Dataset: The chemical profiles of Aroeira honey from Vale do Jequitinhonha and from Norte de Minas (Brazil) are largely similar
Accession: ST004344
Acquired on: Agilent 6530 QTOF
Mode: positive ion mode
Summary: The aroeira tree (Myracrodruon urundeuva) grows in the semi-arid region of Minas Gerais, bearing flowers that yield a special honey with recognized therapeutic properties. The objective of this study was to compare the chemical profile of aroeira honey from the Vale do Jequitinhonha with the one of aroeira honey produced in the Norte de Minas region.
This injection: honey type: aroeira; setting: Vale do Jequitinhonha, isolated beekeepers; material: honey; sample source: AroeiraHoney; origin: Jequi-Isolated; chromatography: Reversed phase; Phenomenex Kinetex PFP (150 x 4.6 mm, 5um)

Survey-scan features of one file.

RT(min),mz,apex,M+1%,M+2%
2.70,156.102,2.0e3,-,-
2.70,306.155,1.9e3,-,-
2.70,428.118,1.8e3,-,-
2.70,394.170,1.7e3,-,-
2.70,407.108,1.6e3,-,-
2.70,322.120,1.6e3,-,-
2.70,243.018,1.5e3,-,-
2.70,270.102,1.5e3,-,-
2.70,257.057,1.5e3,-,-
2.70,244.116,1.5e3,-,-
2.70,469.065,1.4e3,-,-
2.70,387.037,1.3e3,-,-
2.70,141.052,1.1e3,-,-
2.71,247.041,4.4e3,-,-
2.71,307.012,3.9e3,-,-
2.71,579.100,3.3e3,-,-
2.71,245.052,3.2e3,-,-
2.71,502.154,2.9e3,-,-
2.71,337.022,2.9e3,-,-
2.71,533.150,2.8e3,-,-
2.71,442.112,2.0e3,-,-
2.71,139.095,2.0e3,-,-
2.71,126.091,1.8e3,-,-
2.71,318.153,1.7e3,-,-
2.71,217.124,1.7e3,-,-
2.71,657.072,1.5e3,-,-
2.71,126.970,1.4e3,-,-
2.71,577.110,1.4e3,-,-
2.71,200.091,1.4e3,-,-
2.71,202.107,1.3e3,-,-
2.71,279.003,1.3e3,-,-
2.71,614.182,4.9e3,30,-
2.71,444.127,4.3e3,27,-
2.71,187.019,4.1e3,-,-
2.71,664.204,3.4e3,-,-
2.71,191.541,3.3e3,-,-
2.71,370.085,2.5e3,37,-
2.71,641.098,2.3e3,-,-
2.71,361.087,2.2e3,-,-
2.71,280.061,2.1e3,-,-
